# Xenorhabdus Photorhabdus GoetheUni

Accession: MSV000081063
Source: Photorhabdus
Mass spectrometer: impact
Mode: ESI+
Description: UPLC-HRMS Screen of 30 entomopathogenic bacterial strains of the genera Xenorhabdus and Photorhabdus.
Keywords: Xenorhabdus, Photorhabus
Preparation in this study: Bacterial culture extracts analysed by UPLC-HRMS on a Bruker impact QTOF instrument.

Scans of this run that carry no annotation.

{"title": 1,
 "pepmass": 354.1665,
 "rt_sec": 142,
 "masses": [110.0695,112.0866,120.0788,130.0662,134.0599,152.0818,179.0935,195.0884,201.0985,207.0854,225.0984,243.1125,289.1187,348.1645],
 "heights": [1.000,0.066,0.080,0.037,0.049,0.066,0.051,0.037,0.117,0.049,0.044,0.102,0.074,0.107]}

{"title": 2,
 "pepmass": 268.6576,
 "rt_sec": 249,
 "masses": [98.0593,110.0693,112.0854,116.0684,120.0427,120.0794,129.1001,130.0652,144.0800,156.0783,159.0896,183.1495,211.1433,212.1492],
 "heights": [0.111,0.137,0.138,0.437,0.119,0.220,0.270,0.161,0.118,0.116,0.144,0.199,1.000,0.257]}

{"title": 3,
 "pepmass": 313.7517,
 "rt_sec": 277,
 "masses": [114.0898,115.0933,142.0851,143.0879,171.1491,185.1650,188.1754,196.1337,213.1596,214.1624,220.1674,227.1752,301.2593,313.7513],
 "heights": [0.962,0.053,1.000,0.075,0.059,0.205,0.298,0.087,0.551,0.060,0.064,0.058,0.125,0.171]}

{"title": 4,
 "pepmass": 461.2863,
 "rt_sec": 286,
 "masses": [98.0581,110.0698,126.0538,169.1335,170.1374,197.1281,223.1548,229.1539,251.1501,263.1386,264.1418,360.1917,361.1941,459.2602],
 "heights": [0.140,0.273,0.133,0.488,0.074,0.565,0.156,0.092,0.168,0.955,0.150,1.000,0.249,0.122]}

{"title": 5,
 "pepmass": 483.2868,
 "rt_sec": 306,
 "masses": [183.1487,211.1438,215.1387,216.1419,308.1964,316.1870,376.2221,409.2419,417.7404,418.2409,421.2801,474.2819,474.7824,483.2859],
 "heights": [0.085,0.123,1.000,0.102,0.051,0.077,0.029,0.035,0.065,0.027,0.027,0.087,0.051,0.060]}

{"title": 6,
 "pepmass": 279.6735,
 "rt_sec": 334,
 "masses": [97.0993,110.0703,121.0667,131.0746,149.0208,165.1637,170.0589,195.0535,201.0453,208.0634,213.1001,236.0711,278.1175,278.1566],
 "heights": [0.563,1.000,0.515,0.651,0.544,0.476,0.553,0.622,0.563,0.612,0.476,0.486,0.816,0.602]}

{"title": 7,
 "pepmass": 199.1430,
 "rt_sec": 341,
 "masses": [96.9580,97.0629,98.0587,114.9688,116.9248,117.9333,122.0805,128.9496,130.0616,131.0711,143.0812,153.1020,154.0711,166.1410],
 "heights": [1.000,0.639,0.699,0.892,0.626,0.711,0.904,0.687,0.723,0.928,0.614,0.892,0.639,0.626]}

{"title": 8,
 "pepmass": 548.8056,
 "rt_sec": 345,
 "masses": [136.0748,183.1486,211.1440,213.0863,229.1534,230.1133,231.0976,235.1437,245.1277,263.1386,326.2072,337.2224,365.2185,439.2914],
 "heights": [0.109,0.164,0.310,0.117,0.109,0.915,1.000,0.229,0.111,0.214,0.364,0.191,0.255,0.173]}

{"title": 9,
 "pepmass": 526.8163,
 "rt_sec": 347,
 "masses": [116.0691,120.0798,213.1228,215.1387,229.1544,230.1138,326.2077,417.7385,425.2118,441.7641,442.2642,524.2532,524.2808,526.8165],
 "heights": [0.280,0.085,0.129,0.347,1.000,0.090,0.088,0.098,0.168,0.270,0.089,0.150,0.197,0.977]}

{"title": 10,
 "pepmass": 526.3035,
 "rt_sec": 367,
 "masses": [110.0703,116.0694,129.1019,136.0740,147.0786,171.0921,183.1503,215.1383,217.1319,229.1546,245.1261,312.1705,395.2289,526.3035],
 "heights": [0.300,0.583,0.256,0.236,0.413,0.335,0.270,0.509,0.239,1.000,0.250,0.267,0.400,0.393]}

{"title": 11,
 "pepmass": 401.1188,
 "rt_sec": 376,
 "masses": [107.0483,110.0590,116.0688,117.0699,119.0842,129.0686,132.0566,134.0264,145.0627,146.0797,147.0797,148.0819,362.1807,397.2217],
 "heights": [0.141,0.210,0.158,0.053,0.483,0.066,0.060,0.044,0.039,0.154,1.000,0.134,0.038,0.037]}

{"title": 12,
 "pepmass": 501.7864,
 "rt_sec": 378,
 "masses": [116.0694,136.0741,185.1646,213.1590,217.1332,229.1546,230.1566,245.1282,286.1747,376.2222,383.2286,384.2323,399.2028,501.7843],
 "heights": [0.131,0.254,0.396,0.399,0.139,1.000,0.100,0.174,0.203,0.127,0.646,0.149,0.194,0.109]}

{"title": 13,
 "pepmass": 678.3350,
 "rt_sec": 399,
 "masses": [116.0690,183.1490,211.1437,229.1546,244.1291,245.1127,325.1404,326.1430,326.2069,353.1347,354.1376,450.1900,563.2710,678.3360],
 "heights": [0.256,0.598,0.422,0.410,0.166,0.116,1.000,0.167,0.602,0.716,0.110,0.149,0.149,0.153]}

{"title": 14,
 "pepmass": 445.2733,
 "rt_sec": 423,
 "masses": [119.0839,137.0215,147.0794,159.0921,205.0955,225.1222,286.6863,295.6925,303.1825,308.1600,309.1624,352.2338,352.7340,445.2742],
 "heights": [0.061,0.018,0.140,0.018,0.014,0.020,0.020,0.033,0.014,0.068,0.018,0.138,0.059,1.000]}

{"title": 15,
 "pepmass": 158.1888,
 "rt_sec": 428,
 "masses": [96.9598,100.0740,102.0437,115.0519,126.0444,127.0535,128.0600,129.0437,129.0657,132.0795,144.0791,145.0612,155.0596,155.9837],
 "heights": [0.046,0.046,0.084,0.105,0.050,0.158,1.000,0.100,0.090,0.062,0.080,0.050,0.173,0.053]}

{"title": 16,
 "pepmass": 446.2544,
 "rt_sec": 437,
 "masses": [147.0791,159.0912,188.0701,319.1586,334.6985,336.2218,353.2148,353.7158,356.7168,357.2174,429.2614,429.7622,444.1764,446.2548],
 "heights": [0.053,0.036,0.046,0.040,0.070,0.048,0.051,0.039,0.086,0.051,0.164,0.090,0.038,1.000]}

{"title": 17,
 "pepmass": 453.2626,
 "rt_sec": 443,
 "masses": [112.0852,147.0791,159.0920,188.0705,319.1577,341.7058,343.2295,360.2230,360.7233,363.7244,364.2250,436.2690,436.7690,453.2627],
 "heights": [0.044,0.051,0.035,0.038,0.045,0.056,0.047,0.062,0.033,0.072,0.034,0.202,0.102,1.000]}

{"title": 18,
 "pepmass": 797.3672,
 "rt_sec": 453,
 "masses": [163.0574,217.1341,244.1654,245.1689,246.0946,247.0973,292.0830,310.0926,311.0947,312.0894,391.2342,488.2864,489.2894,797.3726],
 "heights": [0.063,0.068,0.789,0.091,0.421,0.068,0.056,0.840,0.136,0.069,0.069,1.000,0.253,0.195]}

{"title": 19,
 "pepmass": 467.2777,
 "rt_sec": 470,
 "masses": [129.0687,147.0792,157.0660,163.0576,170.0825,202.0847,219.1125,244.1309,276.1399,355.7214,356.2212,450.2841,450.7861,467.2791],
 "heights": [0.055,0.084,0.055,0.066,0.081,0.053,0.070,0.052,0.068,0.117,0.051,0.372,0.207,1.000]}

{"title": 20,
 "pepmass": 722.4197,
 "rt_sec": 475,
 "masses": [116.0686,119.0835,147.0793,148.0832,183.1490,211.1444,256.1442,284.1393,285.1420,326.2069,397.2225,398.2249,439.2904,722.4207],
 "heights": [0.142,0.132,0.896,0.155,0.229,0.370,0.453,1.000,0.210,0.149,0.655,0.161,0.276,0.251]}

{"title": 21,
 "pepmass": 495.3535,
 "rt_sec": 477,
 "masses": [119.0838,129.1008,147.0795,148.0827,155.0806,179.1431,183.1467,198.1595,216.1709,230.1131,244.1332,337.2233,365.2181,495.3563],
 "heights": [0.556,0.437,1.000,0.282,0.304,0.469,0.183,0.422,0.335,0.848,0.435,0.453,0.266,0.211]}

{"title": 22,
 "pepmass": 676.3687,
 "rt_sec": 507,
 "masses": [102.0655,119.0838,124.0791,133.0846,147.0795,177.1114,204.1016,217.1330,218.1362,229.1545,230.1575,245.1285,301.1544,473.2758],
 "heights": [0.058,0.081,0.057,0.163,0.193,0.061,0.277,0.432,0.062,1.000,0.102,0.135,0.097,0.192]}

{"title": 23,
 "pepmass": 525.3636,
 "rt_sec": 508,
 "masses": [101.0590,102.0662,109.0741,124.0796,131.0878,133.0846,145.0982,146.0928,147.1010,153.1009,177.1112,193.1587,242.1489,260.1112],
 "heights": [0.174,0.811,0.311,0.457,0.239,1.000,0.283,0.296,0.162,0.157,0.396,0.233,0.261,0.308]}

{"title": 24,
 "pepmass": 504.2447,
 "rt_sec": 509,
 "masses": [119.0839,129.0686,130.0765,133.0854,135.0252,155.0802,163.0575,179.1430,226.1550,227.1577,230.1135,244.1288,260.1105,337.2232],
 "heights": [0.160,0.133,0.343,0.144,0.254,0.167,0.835,0.576,1.000,0.145,0.318,0.236,0.716,0.156]}

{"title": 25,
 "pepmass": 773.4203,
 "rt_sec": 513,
 "masses": [133.0855,147.0789,155.0820,177.1120,226.1554,229.1545,230.1571,242.1486,244.1321,245.1322,286.1762,383.2285,384.2291,391.1987],
 "heights": [0.146,0.521,0.062,0.083,0.069,0.334,0.062,0.082,0.344,0.074,0.119,1.000,0.176,0.105]}

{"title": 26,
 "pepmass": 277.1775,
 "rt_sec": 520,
 "masses": [95.0831,98.0942,105.0670,107.0836,115.0509,119.0834,123.0249,129.0695,130.0763,132.0586,159.0802,201.0462,219.0554,273.1025],
 "heights": [0.363,0.510,0.484,0.847,0.376,0.510,0.433,0.783,0.796,0.452,0.573,1.000,0.478,0.388]}

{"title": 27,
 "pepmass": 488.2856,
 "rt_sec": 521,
 "masses": [102.0658,103.0735,109.0734,124.0789,130.0768,131.0870,133.0848,135.0248,147.0800,147.0979,177.1111,229.1566,259.1707,260.1749],
 "heights": [0.211,0.208,0.386,0.372,0.225,0.194,1.000,0.192,0.178,0.199,0.194,0.178,0.340,0.267]}

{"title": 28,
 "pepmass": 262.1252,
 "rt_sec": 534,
 "masses": [111.0419,113.0592,115.0527,117.0685,129.0695,131.0842,143.0847,155.0859,159.0804,183.0901,217.1231,243.1375,259.1693,260.1725],
 "heights": [0.205,0.127,0.120,0.168,0.127,0.092,0.100,0.102,0.141,0.192,0.252,0.085,1.000,0.213]}

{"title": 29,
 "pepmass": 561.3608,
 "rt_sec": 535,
 "masses": [102.0658,103.0738,109.0735,117.0907,124.0792,129.0902,131.0884,133.0850,146.0926,147.1006,153.1012,177.1122,191.1285,561.3643],
 "heights": [0.489,0.168,0.328,0.132,0.435,0.209,0.342,1.000,0.328,0.212,0.175,0.576,0.263,0.188]}

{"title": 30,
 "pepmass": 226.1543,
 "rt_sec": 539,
 "masses": [95.0837,97.0627,103.0524,107.0846,109.0994,111.0423,113.0584,121.0992,125.0585,125.0947,183.1383,209.1538,210.1567,223.1693],
 "heights": [0.171,0.088,0.107,0.140,0.086,0.803,0.305,0.087,0.199,0.081,0.105,1.000,0.169,0.193]}

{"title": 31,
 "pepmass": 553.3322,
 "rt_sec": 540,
 "masses": [102.0661,103.0739,109.0740,124.0791,131.0876,133.0841,145.0966,147.0760,177.1127,211.1442,238.1558,244.1288,256.1650,553.3333],
 "heights": [0.222,0.176,0.289,0.224,0.254,0.670,0.226,0.157,0.275,0.157,0.154,1.000,0.383,0.349]}

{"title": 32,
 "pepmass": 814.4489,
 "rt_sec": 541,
 "masses": [147.0755,163.0573,183.1481,211.1431,244.1291,245.1316,262.1249,263.1289,310.2122,343.1978,440.2491,553.3344,554.3360,555.3394],
 "heights": [0.058,0.053,0.045,0.138,1.000,0.123,0.256,0.031,0.082,0.045,0.078,0.624,0.166,0.039]}

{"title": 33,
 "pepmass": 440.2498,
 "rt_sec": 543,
 "masses": [130.0766,135.0265,145.0956,147.0740,169.1325,216.0657,229.1558,244.1292,245.1330,272.1122,297.2431,326.2058,437.1942,438.2009],
 "heights": [0.086,0.164,0.117,0.154,0.064,0.075,0.077,1.000,0.142,0.066,0.315,0.078,0.425,0.089]}

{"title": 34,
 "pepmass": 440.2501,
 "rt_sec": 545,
 "masses": [130.0761,145.0615,145.0943,147.0758,169.1328,185.0793,198.1282,210.1850,227.1032,244.1289,245.1297,437.1922,438.1985,440.2506],
 "heights": [0.026,0.027,0.036,0.230,0.145,0.027,0.037,0.035,0.039,1.000,0.067,0.208,0.065,0.063]}

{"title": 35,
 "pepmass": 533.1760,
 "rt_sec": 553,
 "masses": [107.0474,117.0689,119.0842,120.0863,129.0684,132.0555,133.0857,145.0631,147.0793,148.0823,216.1026,226.1543,240.1702,266.0847],
 "heights": [0.127,0.028,0.510,0.044,0.044,0.075,0.024,0.030,1.000,0.130,0.034,0.034,0.025,0.024]}

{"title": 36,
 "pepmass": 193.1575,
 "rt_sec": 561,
 "masses": [97.0070,98.0559,103.9540,107.0473,108.9477,109.0640,111.0432,117.0691,124.1116,129.0713,133.1017,135.0423,139.8905,154.0724],
 "heights": [0.234,0.234,0.217,0.389,0.217,0.314,0.274,0.229,0.257,0.234,0.217,1.000,0.326,0.263]}

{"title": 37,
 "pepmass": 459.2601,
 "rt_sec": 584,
 "masses": [98.0591,119.0842,126.0536,169.1331,170.1357,172.1131,195.1157,197.1283,263.1386,264.1424,360.1921,361.1966,419.2162,459.2617],
 "heights": [0.095,0.307,0.059,0.640,0.110,0.049,0.061,0.594,1.000,0.086,0.876,0.176,0.058,0.165]}

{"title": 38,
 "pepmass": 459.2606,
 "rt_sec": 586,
 "masses": [98.0587,119.0825,126.0530,147.0753,169.1334,170.1356,197.1284,230.8905,263.1396,264.1427,360.1913,361.1929,409.1306,459.2565],
 "heights": [0.113,0.093,0.282,0.107,0.456,0.128,0.678,0.081,0.974,0.116,1.000,0.257,0.078,0.216]}

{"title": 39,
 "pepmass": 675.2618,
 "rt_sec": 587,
 "masses": [102.0657,133.0841,182.1196,229.1545,285.1210,339.1304,382.1736,383.1759,397.2417,436.1835,532.2065,544.2235,641.2741,675.2632],
 "heights": [0.052,0.123,0.052,0.094,0.160,0.057,0.326,0.057,0.053,0.121,0.053,0.063,0.126,1.000]}

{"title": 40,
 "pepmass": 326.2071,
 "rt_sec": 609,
 "masses": [98.0590,116.0688,117.0699,118.0636,126.0551,130.0773,163.0571,172.8644,183.1523,187.0573,211.1454,229.1558,248.1509,326.2081],
 "heights": [0.085,0.255,0.081,0.094,0.111,0.106,0.088,0.093,0.317,0.093,0.122,1.000,0.077,0.212]}

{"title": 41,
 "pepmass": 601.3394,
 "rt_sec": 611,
 "masses": [116.0690,130.0762,135.0253,161.0420,163.0578,183.1491,184.1516,211.1437,212.1475,229.1541,276.1416,277.1445,326.2072,327.2091],
 "heights": [0.348,0.051,0.066,0.033,0.140,0.733,0.085,1.000,0.102,0.119,0.209,0.044,0.681,0.091]}

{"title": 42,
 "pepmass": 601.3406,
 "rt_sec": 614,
 "masses": [116.0691,130.0760,135.0253,163.0572,183.1489,184.1518,211.1439,212.1472,229.1543,248.1464,276.1416,277.1447,326.2072,327.2099],
 "heights": [0.299,0.061,0.056,0.165,0.805,0.078,1.000,0.106,0.118,0.045,0.280,0.038,0.688,0.126]}

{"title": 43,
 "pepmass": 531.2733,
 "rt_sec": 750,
 "masses": [104.0596,112.0863,119.0842,120.0875,129.0537,133.0631,135.0794,141.1122,142.1124,158.9646,263.1271,264.1322],
 "heights": [0.020,0.040,1.000,0.116,0.033,0.122,0.038,0.188,0.024,0.022,0.071,0.021]}

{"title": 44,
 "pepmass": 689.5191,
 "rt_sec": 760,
 "masses": [226.9509,295.1139,344.0078,352.9032,353.2637,354.2704,355.0689,355.2702,541.3078,619.5254,653.5651,654.5726,675.3876,686.1884],
 "heights": [1.000,0.342,0.139,0.143,0.191,0.218,0.348,0.236,0.159,0.183,0.250,0.206,0.132,0.145]}

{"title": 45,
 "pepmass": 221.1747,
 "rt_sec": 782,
 "masses": [95.0840,96.9358,97.9451,107.0833,114.9452,115.9549,116.9698,120.0549,131.0839,137.9623,149.0234,160.9470,165.0575,173.1331],
 "heights": [0.358,1.000,0.349,0.429,0.660,0.184,0.373,0.184,0.179,0.792,0.340,0.184,0.212,0.212]}

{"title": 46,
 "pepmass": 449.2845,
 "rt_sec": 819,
 "masses": [103.0733,131.0738,133.0847,137.0525,147.1014,153.1572,169.0442,239.1467,329.2395,381.2974,381.3433,382.3000,383.2988,447.3924],
 "heights": [0.079,0.048,0.082,0.042,0.078,0.042,0.046,0.092,0.068,1.000,0.053,0.168,0.063,0.041]}

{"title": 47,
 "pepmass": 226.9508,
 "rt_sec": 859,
 "masses": [96.0789,96.9358,106.0651,111.1157,116.9714,120.0793,124.0199,126.9642,131.9525,132.9577,137.9616,155.9706,165.9709,178.9763],
 "heights": [0.329,1.000,0.218,0.255,0.412,0.210,0.177,0.218,0.198,0.243,0.300,0.276,0.366,0.198]}

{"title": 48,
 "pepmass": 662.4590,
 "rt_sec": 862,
 "masses": [117.0546,133.0851,144.0757,157.1220,158.9646,161.0813,177.1136,221.1386,226.9516,265.9617,309.2776,311.2932,320.8629,591.4965],
 "heights": [0.230,0.507,0.355,0.267,0.291,0.222,0.442,0.314,1.000,0.208,0.269,0.596,0.478,0.237]}

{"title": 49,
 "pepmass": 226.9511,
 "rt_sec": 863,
 "masses": [95.0467,96.0800,96.9353,120.9688,123.9484,124.0191,126.9660,128.9634,136.1110,137.9619,138.9654,141.9338,165.9712,224.1425],
 "heights": [0.175,0.149,1.000,0.154,0.175,0.171,0.250,0.215,0.215,0.544,0.171,0.171,0.294,0.206]}

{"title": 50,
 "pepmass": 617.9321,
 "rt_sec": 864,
 "masses": [133.0842,141.1135,144.0785,155.0977,158.9643,166.0899,177.1118,210.1162,221.1390,226.9514,609.4205,615.4603,615.9580,617.9362],
 "heights": [1.000,0.226,0.222,0.278,0.367,0.273,0.546,0.322,0.294,0.625,0.243,0.403,0.536,0.730]}

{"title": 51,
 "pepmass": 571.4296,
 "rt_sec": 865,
 "masses": [102.0665,117.0886,133.0846,134.0882,144.0762,146.0944,158.9635,166.0890,177.1118,188.1031,210.1160,221.1386,226.9517,243.1503],
 "heights": [0.110,0.116,1.000,0.130,0.162,0.093,0.154,0.116,0.429,0.118,0.104,0.187,0.299,0.106]}

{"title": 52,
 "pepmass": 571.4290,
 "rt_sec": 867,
 "masses": [117.0894,129.9865,133.0851,144.0747,158.9630,166.0911,177.1116,221.1365,226.9515,227.9527,232.8951,265.9664,371.2267,567.6220],
 "heights": [0.124,0.142,1.000,0.126,0.349,0.120,0.614,0.261,0.657,0.120,0.123,0.136,0.129,0.116]}

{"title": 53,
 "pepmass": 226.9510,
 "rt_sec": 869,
 "masses": [96.0766,96.9369,97.9355,113.9390,114.0886,114.9445,118.9928,121.9776,126.9659,128.9615,135.0133,137.9627,155.9729,210.0110],
 "heights": [0.281,0.293,0.207,0.262,0.219,0.262,0.201,0.195,0.482,0.488,0.238,1.000,0.262,0.201]}

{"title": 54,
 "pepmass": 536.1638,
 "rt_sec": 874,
 "masses": [129.9863,147.0644,149.0431,221.0842,226.9519,265.9626,281.0514,282.0503,283.0489,299.0622,300.0617,415.0359,416.0393,503.1048],
 "heights": [0.248,0.328,0.367,0.178,0.147,0.245,1.000,0.229,0.150,0.535,0.178,0.382,0.134,0.193]}

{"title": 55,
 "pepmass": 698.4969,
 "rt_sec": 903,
 "masses": [119.0843,135.0797,158.9646,226.9516,239.2358,294.9364,311.2942,362.9266,385.2948,386.2975,430.9143,519.3679,694.5654,695.5714],
 "heights": [0.461,0.095,0.241,1.000,0.165,0.084,0.172,0.281,0.128,0.066,0.216,0.097,0.099,0.062]}
